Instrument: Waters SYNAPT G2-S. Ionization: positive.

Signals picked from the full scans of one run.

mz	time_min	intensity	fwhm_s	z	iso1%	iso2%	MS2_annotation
367.171	6.97	2.9e3	20	-	-	-
321.167	6.97	2.8e3	22	-	-	-
465.207	6.97	2.7e3	13	-	-	-
537.266	6.97	2.6e3	17	-	-	-
349.198	6.97	2.6e3	17	-	-	-
387.198	6.97	2.5e3	20	-	-	-
273.184	6.97	2.0e3	22	-	-	-
317.174	7.03	9.4e3	17	-	-	-
454.290	7.03	2.7e3	22	-	-	-
328.247	7.11	2.1e5	12	1	17	-
255.210	7.11	6.7e4	12	-	-	-
467.150	7.11	3.5e4	15	-	-	-
209.117	7.11	2.4e4	15	-	-	-
441.207	7.11	7.0e3	24	1	29	-
251.126	7.11	6.4e3	15	-	-	-
261.109	7.11	5.8e3	25	-	-	-
215.179	7.11	5.1e3	15	-	-	-
199.147	7.11	3.9e3	25	-	-	-
479.223	7.11	3.7e3	15	-	-	-
145.101	7.11	3.4e3	15	-	-	-
393.150	7.11	3.2e3	15	-	-	-
173.132	7.11	2.6e3	29	-	-	-
340.247	7.17	3.4e4	17	-	-	-
165.091	7.17	7.3e3	24	-	-	-
347.220	7.17	4.6e3	29	-	-	-
344.187	7.17	2.8e3	54	-	-	-
513.265	7.31	9.0e3	16	-	-	-
279.231	7.31	2.7e3	25	-	-	-
342.263	7.37	2.4e4	16	1	18	-
205.122	7.37	6.3e3	23	-	-	-
592.315	7.45	4.5e3	20	-	-	-
319.189	7.50	1.2e4	33	-	-	-
416.314	7.50	1.2e4	16	1	28	-
301.179	7.50	1.1e4	28	-	-	-
271.187	7.50	2.5e3	20	-	-	-
519.253	7.50	2.1e3	23	-	-	-
368.279	7.58	1.1e4	15	-	-	-
356.278	7.58	3.6e3	15	-	-	-
288.289	7.64	2.0e4	12	-	-	-
317.174	7.70	6.0e3	20	-	-	-
449.249	7.70	2.3e3	20	1	29	-
209.117	7.78	3.6e3	24	-	-	-
289.178	7.78	2.1e3	16	-	-	-
316.320	7.97	2.7e4	16	-	-	-
357.202	7.97	2.1e3	20	-	-	-
149.096	8.05	3.3e3	20	-	-	-
285.203	8.10	3.6e3	16	-	-	-
329.229	8.10	3.0e3	28	-	-	-
337.234	8.10	2.5e3	12	-	-	-
359.239	8.30	3.1e4	12	1	16	-
100.957	8.30	4.2e3	128	1	9	-
375.213	8.30	2.7e3	20	-	-	-
241.177	8.38	9.9e3	21	-	-	-
139.988	8.38	7.2e3	121	1	11	-
332.331	8.43	7.4e3	16	-	-	-
115.964	8.43	3.5e3	124	-	-	-
286.310	8.43	2.5e3	13	-	-	-
124.964	8.63	2.9e3	93	-	-	-
365.135	8.76	5.7e4	13	-	-	-
141.983	8.76	3.2e3	117	-	-	-
395.239	8.76	3.0e3	24	-	-	-
654.378	8.76	2.2e3	32	-	-	-
335.124	8.84	1.1e5	13	-	-	-
579.350	8.84	1.5e4	13	-	-	-
610.354	8.84	1.2e4	17	-	-	-
564.340	8.84	1.1e4	21	-	-	-
601.335	8.84	8.3e3	13	-	-	-
556.643	8.84	7.9e3	13	-	-	-
591.318	8.84	5.6e3	13	-	-	-
623.376	8.84	4.4e3	20	-	-	-
570.333	8.84	2.7e3	37	-	-	-
644.694	8.84	2.4e3	12	-	-	-
735.417	8.90	2.8e4	25	-	-	-
522.302	8.90	2.5e4	17	-	-	-
705.417	8.90	2.5e4	17	2	76	-
527.291	8.90	2.0e4	20	-	-	-
512.616	8.90	2.0e4	20	-	-	-
541.967	8.90	1.2e4	17	-	-	-
683.404	8.90	1.1e4	17	-	-	-
801.457	8.90	8.2e3	20	-	-	-
703.441	8.90	8.0e3	12	-	-	-
478.276	8.90	6.9e3	20	-	-	-
691.392	8.90	6.7e3	20	1	37	-
535.324	8.90	5.4e3	12	-	-	-
595.349	8.98	4.9e4	15	-	-	-
617.365	8.98	4.7e4	15	-	-	-
573.340	8.98	3.0e4	15	1	21	-
603.339	8.98	2.7e4	15	-	-	-
581.331	8.98	1.8e4	20	-	-	-
661.391	8.98	1.6e4	15	2	72	-
669.378	8.98	9.6e3	15	-	-	-
658.913	8.98	9.2e3	15	-	-	-
601.365	8.98	3.9e3	20	-	-	-
507.300	9.04	4.0e4	20	-	-	-
485.288	9.04	3.7e4	17	-	-	-
463.274	9.04	1.8e4	17	-	-	-
560.314	9.04	2.2e3	24	-	-	-
771.483	9.10	9.1e4	15	-	-	-
815.509	9.10	6.9e4	15	-	-	-
441.262	9.10	2.3e4	15	-	-	-
712.424	9.10	2.4e3	29	-	-	-
551.353	9.18	4.3e4	20	-	-	-	C29H52NaO8+
595.378	9.18	4.0e4	17	-	-	-
507.327	9.18	2.6e4	17	-	-	-
639.405	9.18	2.4e4	17	-	-	-
683.431	9.18	9.8e3	17	-	-	-
634.450	9.18	7.7e3	17	-	-	-
419.276	9.18	7.6e3	13	-	-	-
375.249	9.18	5.2e3	13	-	-	-
327.250	9.18	4.6e3	17	-	-	-
283.224	9.18	4.4e3	17	-	-	-
464.307	9.18	3.9e3	13	-	-	-
313.213	9.18	2.8e3	25	-	-	-
350.266	9.24	1.3e4	17	-	-	-
282.278	9.24	5.6e3	12	-	-	-
331.223	9.24	4.4e3	17	-	-	-
366.239	9.24	3.6e3	20	-	-	-
619.437	9.24	2.1e3	12	-	-	-
228.232	9.38	5.0e3	17	-	-	-
297.239	9.46	3.4e4	12	1	17	-
429.317	9.46	3.0e4	15	-	-	-
341.265	9.46	2.2e4	15	-	-	-
473.343	9.46	2.1e4	24	-	-	-
385.291	9.46	1.9e4	15	-	-	-
489.318	9.46	4.2e3	15	-	-	-
535.321	9.46	3.8e3	24	-	-	-
443.332	9.46	2.9e3	24	-	-	-
357.240	9.46	2.7e3	15	-	-	-
487.358	9.46	2.0e3	20	-	-	-
399.308	9.52	2.3e3	32	-	-	-
488.310	9.58	2.2e3	15	-	-	-
311.255	9.66	4.8e4	17	1	19	-
355.281	9.66	1.6e4	17	1	21	-
327.228	9.66	3.6e3	20	-	-	-
471.326	9.66	3.1e3	13	-	-	-
371.255	9.66	3.0e3	17	-	-	-
337.234	9.71	1.1e4	12	-	-	-
170.096	9.71	6.5e3	243	-	-	-
256.263	9.71	3.1e3	32	-	-	-
282.279	9.79	2.0e3	16	-	-	-
282.221	9.85	3.4e3	16	-	-	-
325.270	9.99	8.9e3	16	-	-	-
229.141	9.99	3.6e3	252	-	-	-
369.296	10.05	1.7e4	15	-	-	-
413.322	10.05	7.6e3	15	-	-	-
173.078	10.05	3.6e3	238	-	-	-
457.347	10.05	3.4e3	15	-	-	-
377.209	10.13	2.4e3	20	-	-	-
217.104	10.18	3.9e3	248	-	-	-
215.125	10.45	2.6e3	235	-	-	-
413.264	10.59	3.8e3	20	1	29	6
393.296	10.65	1.1e4	16	-	-	-
429.238	10.65	3.4e3	20	1	17	10
338.341	10.92	2.7e3	16	-	-	-
610.181	10.98	9.2e3	23	1	57	41
631.110	10.98	5.7e3	15	1	54	54
457.267	11.05	2.0e3	36	1	36	-
457.271	11.11	2.2e3	39	1	33	-
537.353	12.12	3.0e3	24	-	-	-
557.092	12.83	1.0e4	12	1	41	40
124.087	13.18	1.7e4	33	1	7	-
103.956	13.24	7.2e3	36	-	-	-
102.128	13.24	5.1e3	17	-	-	-
144.982	13.24	4.2e3	53	-	-	-
105.954	13.24	3.6e3	20	-	-	-
317.120	13.24	2.5e3	257	-	-	-
247.166	13.24	2.4e3	20	-	-	-
146.980	13.24	2.3e3	20	-	-	-
375.213	13.24	2.1e3	235	-	-	-
128.144	13.30	5.0e3	20	-	-	-
274.873	13.30	4.7e3	17	-	-	-
410.847	13.30	3.3e3	17	-	-	-
190.911	13.30	2.4e3	17	-	-	-
230.140	13.38	8.0e3	12	-	-	-
194.117	13.38	3.7e3	20	-	-	-
165.113	13.38	2.8e3	24	-	-	-
139.988	13.44	1.9e5	20	-	-	-
109.969	13.52	2.5e3	13	-	-	-
122.964	13.52	2.5e3	16	-	-	-
108.961	13.52	2.4e3	13	-	-	-
156.890	13.52	2.1e3	13	-	-	-
184.885	13.57	5.0e3	13	-	-	-
113.964	13.71	2.1e4	36	-	-	-
137.988	13.77	2.0e4	36	1	7	-
141.959	13.77	6.9e3	41	-	-	-
190.933	13.84	6.5e3	52	-	-	-
126.972	13.84	5.5e3	32	1	9	-
158.962	13.84	5.4e3	71	-	-	-
117.935	13.84	4.3e3	47	-	-	-
236.939	13.84	3.8e3	59	-	-	-
130.967	13.84	3.7e3	39	-	-	-
142.966	13.84	3.5e3	39	1	7	-
262.857	13.84	3.5e3	35	1	11	-
114.971	13.84	3.2e3	31	-	-	-
172.977	13.84	2.5e3	31	-	-	-
191.940	13.84	2.2e3	63	-	-	-
131.950	13.84	2.1e3	31	-	-	-
112.956	13.90	3.6e3	39	-	-	-
208.944	13.98	2.6e3	55	-	-	-
